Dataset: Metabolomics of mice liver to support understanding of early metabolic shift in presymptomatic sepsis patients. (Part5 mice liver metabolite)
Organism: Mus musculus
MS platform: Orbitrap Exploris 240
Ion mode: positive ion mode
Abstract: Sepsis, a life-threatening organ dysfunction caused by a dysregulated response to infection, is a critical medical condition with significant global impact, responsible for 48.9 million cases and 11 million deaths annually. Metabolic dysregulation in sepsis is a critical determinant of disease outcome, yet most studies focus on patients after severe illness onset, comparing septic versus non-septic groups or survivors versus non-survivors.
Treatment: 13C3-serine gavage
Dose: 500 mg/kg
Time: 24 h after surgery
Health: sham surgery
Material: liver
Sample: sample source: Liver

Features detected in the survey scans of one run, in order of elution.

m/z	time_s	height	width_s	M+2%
433.581	389	2.7e5	3	-
694.892	389	2.6e5	3	-
377.185	389	2.3e5	3	-
727.884	389	2.0e5	3	-
697.860	389	1.9e5	3	-
756.393	389	1.9e5	5	-
728.563	389	1.7e5	3	-
285.124	390	1.3e6	3	-
625.844	390	1.3e6	4	-
530.320	390	1.0e6	3	-
378.734	390	8.7e5	3	-
723.371	390	8.1e5	2	-
559.672	390	7.9e5	3	-
104.053	390	7.4e5	3	-
472.324	390	7.3e5	3	-
417.565	390	6.9e5	3	-
492.279	390	6.7e5	3	-
316.127	390	6.7e5	3	-
536.299	390	5.4e5	3	-
458.309	390	3.8e5	4	-
680.821	390	3.6e5	3	-
652.063	390	3.6e5	3	-
580.365	390	3.0e5	2	-
565.297	391	1.3e6	3	-
478.317	391	1.2e6	5	-
617.584	391	1.1e6	3	-
565.047	391	8.9e5	3	-
473.577	391	8.8e5	3	-
373.281	391	7.7e5	3	-
617.333	391	7.0e5	3	-
317.147	391	5.5e5	4	-
492.817	391	5.4e5	2	-
753.061	391	5.3e5	3	-
683.854	391	5.3e5	3	-
508.612	391	5.0e5	3	-
490.786	391	4.6e5	3	-
709.863	391	4.3e5	3	-
651.812	391	3.8e5	3	-
773.405	391	3.8e5	3	-
418.209	391	2.9e5	4	-
812.181	391	2.4e5	3	-
586.831	391	2.1e5	3	-
616.332	391	1.6e5	3	-
387.260	391	1.5e6	4	-
546.314	391	1.5e6	3	-
529.302	391	1.3e6	3	-
309.145	391	1.0e6	3	-
424.753	391	9.4e5	3	-
166.086	391	8.8e5	3	-
401.287	391	7.6e5	3	-
72.081	391	7.1e5	3	-
626.811	391	5.1e5	4	-
409.243	391	4.1e5	5	-
581.815	391	4.0e5	3	-
446.260	391	4.0e5	3	-
675.881	391	3.8e5	3	-
751.179	391	3.2e5	3	-
751.378	391	3.1e5	3	-
603.000	391	2.8e5	3	-
798.949	391	2.8e5	3	-
745.924	391	2.6e5	3	-
414.248	391	2.6e5	3	-
752.439	391	2.5e5	3	-
526.961	392	1.1e6	3	-
297.127	392	8.5e5	3	-
382.245	392	7.5e5	3	-
578.953	392	6.1e5	3	-
673.358	392	5.5e5	3	-
174.149	392	5.3e5	3	-
512.757	392	4.8e5	3	-
636.358	392	4.7e5	3	-
711.892	392	4.5e5	3	-
577.309	392	3.4e5	3	-
484.275	392	3.2e5	3	-
414.188	392	3.0e5	3	-
497.620	392	3.0e5	3	-
850.180	392	2.8e5	3	-
843.418	392	2.5e5	3	-
789.936	392	2.5e5	3	-
444.318	392	1.8e5	4	-
868.428	392	1.6e5	3	-
274.176	393	1.5e6	3	-
702.373	393	9.2e5	3	-
386.719	393	8.5e5	3	-
366.202	393	6.2e5	3	-
765.386	393	5.0e5	3	-
765.186	393	4.5e5	3	-
485.280	393	4.4e5	3	-
682.381	393	4.4e5	3	-
360.213	393	4.1e5	3	-
665.017	393	4.0e5	3	-
388.185	393	3.6e5	3	-
637.885	393	2.4e5	3	-
616.347	393	2.4e5	3	-
501.246	393	2.3e5	6	-
625.342	393	2.2e5	3	-
579.980	393	1.9e5	3	-
675.365	393	1.6e5	3	-
782.932	393	1.7e6	3	-
485.327	393	1.2e6	2	-
